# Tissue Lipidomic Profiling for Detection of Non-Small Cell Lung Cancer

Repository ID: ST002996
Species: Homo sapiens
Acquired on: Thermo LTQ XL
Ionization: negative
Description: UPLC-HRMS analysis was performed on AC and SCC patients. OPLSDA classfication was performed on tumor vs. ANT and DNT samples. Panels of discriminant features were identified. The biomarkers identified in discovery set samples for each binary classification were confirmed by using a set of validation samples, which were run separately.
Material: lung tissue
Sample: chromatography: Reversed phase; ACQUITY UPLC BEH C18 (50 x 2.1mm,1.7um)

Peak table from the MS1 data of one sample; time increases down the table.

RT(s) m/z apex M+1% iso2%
192 369.1208 2.2e5 - -
192 788.5122 2.1e5 - -
192 295.0835 2.0e5 - -
192 310.1316 2.0e5 - -
192 300.0886 2.0e5 - -
192 575.4686 1.9e5 - -
192 177.8591 1.9e5 - -
192 231.9313 1.9e5 - -
192 760.4891 1.8e5 - -
192 174.8599 1.8e5 - -
192 741.4729 1.8e5 - -
192 178.8581 1.7e5 - -
192 521.4211 1.7e5 - -
192 683.4750 1.6e5 - -
192 358.9520 1.6e5 - -
192 164.0455 1.5e5 - -
192 742.4760 1.5e5 - -
192 116.9272 1.5e5 - -
192 212.8490 1.5e5 - -
192 135.9698 1.5e5 - -
192 187.0412 1.5e5 - -
192 739.4564 1.4e5 - -
192 206.0713 1.4e5 - -
192 148.0141 1.4e5 - -
192 380.0863 1.4e5 - -
192 163.0139 1.3e5 - -
192 475.3796 1.3e5 - -
192 740.4601 1.3e5 - -
192 264.0773 1.3e5 - -
192 191.0454 1.3e5 - -
192 826.4887 1.2e5 - -
192 195.0304 1.2e5 - -
192 491.3206 1.2e5 - -
192 236.1050 1.2e5 - -
192 915.5992 1.1e5 - -
192 234.0665 1.1e5 - -
192 509.3306 1.1e5 - -
192 274.0735 1.1e5 - -
192 433.3456 1.0e5 - -
192 323.1157 1.0e5 - -
192 577.4844 9.9e4 - -
192 211.0254 9.9e4 - -
192 455.3189 9.7e4 - -
192 153.0294 9.6e4 - -
192 194.0351 9.5e4 - -
192 591.4629 9.5e4 - -
192 214.0615 9.5e4 - -
192 721.4901 9.2e4 - -
192 226.0365 8.8e4 - -
192 151.0138 8.3e4 - -
192 297.1530 8.2e4 - -
192 247.9212 8.1e4 - -
192 774.4689 8.1e4 - -
192 269.2122 7.3e4 - -
192 124.0027 7.2e4 - -
192 179.0453 7.1e4 - -
192 854.5211 7.1e4 - -
192 251.0938 6.5e4 - -
194 133.0129 4.0e5 - -
194 495.3519 3.9e5 - -
194 173.0082 3.8e5 - -
194 266.0880 3.6e5 - -
194 311.1156 3.0e5 - -
194 804.5174 3.0e5 - -
194 766.4743 3.0e5 - -
194 822.5302 2.9e5 52 -
194 805.5239 2.7e5 82 -
194 501.3950 2.4e5 - -
194 820.5136 2.2e5 - -
194 838.5250 1.9e5 72 -
194 199.0618 1.9e5 - -
194 383.1896 1.9e5 - -
194 479.3201 1.9e5 - -
194 353.2004 1.7e5 - -
194 337.2056 1.5e5 - -
194 112.9801 1.4e5 - -
194 136.8619 1.4e5 - -
194 187.9410 1.3e5 - -
194 449.3639 1.3e5 - -
194 139.0137 1.2e5 - -
194 210.8480 1.2e5 - -
194 100.9322 1.2e5 - -
194 115.0023 1.2e5 - -
194 726.4797 1.2e5 - -
194 212.0572 1.1e5 - -
194 238.0729 1.0e5 - -
194 116.9195 1.0e5 - -
194 248.0287 1.0e5 - -
194 678.4146 9.7e4 - -
194 273.0606 9.1e4 - -
194 202.0615 8.5e4 - -
194 217.0723 8.5e4 - -
194 198.0777 8.4e4 - -
194 204.0407 8.2e4 - -
194 339.1106 7.5e4 - -
194 136.0392 7.1e4 - -
194 221.0819 6.5e4 - -
195 813.5124 4.2e5 - -
195 134.8934 2.7e5 - -
195 605.4066 2.5e5 - -
195 165.0185 1.9e5 - -
195 698.9115 1.9e5 - -
195 775.4786 1.7e5 - -
195 473.2826 1.7e5 - -
195 750.4737 1.6e5 - -
195 109.9982 1.3e5 - -
195 289.0727 1.3e5 - -
195 152.0342 1.3e5 - -
195 421.2269 1.2e5 - -
195 517.3899 1.2e5 - -
195 490.3573 1.1e5 - -
195 782.4689 1.0e5 - -
195 206.8501 1.0e5 - -
195 182.8607 1.0e5 - -
195 179.8594 9.6e4 - -
195 325.0949 9.2e4 - -
195 762.5055 8.6e4 - -
195 307.0669 8.5e4 - -
195 323.0790 8.4e4 - -
195 138.0297 8.0e4 - -
195 360.7148 7.9e4 - -
195 397.2266 7.8e4 - -
195 150.0185 7.6e4 - -
195 234.0780 6.7e4 - -
195 146.0448 6.0e4 - -
196 290.0689 4.6e5 - -
196 308.9842 3.0e5 - -
196 769.4864 2.5e5 - -
196 180.8587 2.3e5 - -
196 774.5292 2.3e5 - -
196 759.4844 2.2e5 - -
196 129.0180 2.2e5 - -
196 271.0742 1.6e5 - -
196 213.0412 1.3e5 - -
196 212.0459 1.2e5 - -
196 801.4847 1.1e5 - -
196 126.0184 1.0e5 - -
196 176.8580 1.0e5 - -
196 666.0601 9.5e4 - -
196 782.4982 9.2e4 - -
196 175.0252 8.9e4 - -
196 136.0028 8.8e4 - -
196 159.9746 8.4e4 - -
196 714.4727 6.7e4 - -
197 787.5051 2.7e5 - -
197 123.9007 1.8e5 - -
197 147.0301 1.6e5 - -
197 260.0580 1.3e5 - -
197 275.0404 1.1e5 - -
197 201.0411 1.1e5 - -
197 200.0568 8.9e4 - -
197 321.2105 8.6e4 - -
197 251.0573 7.8e4 - -
197 198.0412 7.3e4 - -
199 840.5404 3.2e5 49 -
199 367.2644 7.4e4 - -
199 216.0408 6.9e4 - -
200 603.4304 2.1e5 - -
200 746.4991 2.0e5 43 -
200 790.5258 1.9e5 41 -
200 819.4911 1.4e5 - -
200 117.0194 1.1e5 - -
200 815.4877 1.1e5 - -
200 174.8280 1.0e5 - -
200 789.5276 1.0e5 - -
200 532.9256 9.6e4 - -
200 225.0412 9.3e4 - -
200 187.0504 8.2e4 - -
200 362.7146 8.0e4 - -
200 206.0464 7.3e4 - -
200 188.0093 7.2e4 - -
200 677.4344 6.8e4 - -
200 822.4953 5.4e4 - -
201 225.0124 4.8e5 - -
201 817.4737 1.1e5 - -
201 853.4933 1.1e5 - -
201 228.7982 7.7e4 - -
201 164.0343 7.4e4 - -
201 724.9104 5.5e4 - -
201 156.0304 5.3e4 - -
202 133.0395 3.1e5 - -
202 835.4850 2.4e5 38 -
202 918.5760 1.9e5 68 -
202 292.0552 1.1e5 - -
202 112.9883 1.1e5 - -
202 265.0543 7.2e4 - -
202 230.0567 5.5e4 - -
203 818.5554 5.5e5 43 -
203 902.5777 2.8e5 51 -
203 866.5567 1.3e5 - -
203 169.0860 1.1e5 - -
203 173.0810 1.1e5 - -
203 697.4903 7.2e4 - -
203 172.0143 5.6e4 - -
204 885.6340 1.4e5 61 -
204 837.4975 1.3e5 - -
206 821.4990 1.2e5 - -
206 222.0778 5.7e4 - -
206 250.0732 4.9e4 - -
206 143.0702 4.7e4 - -
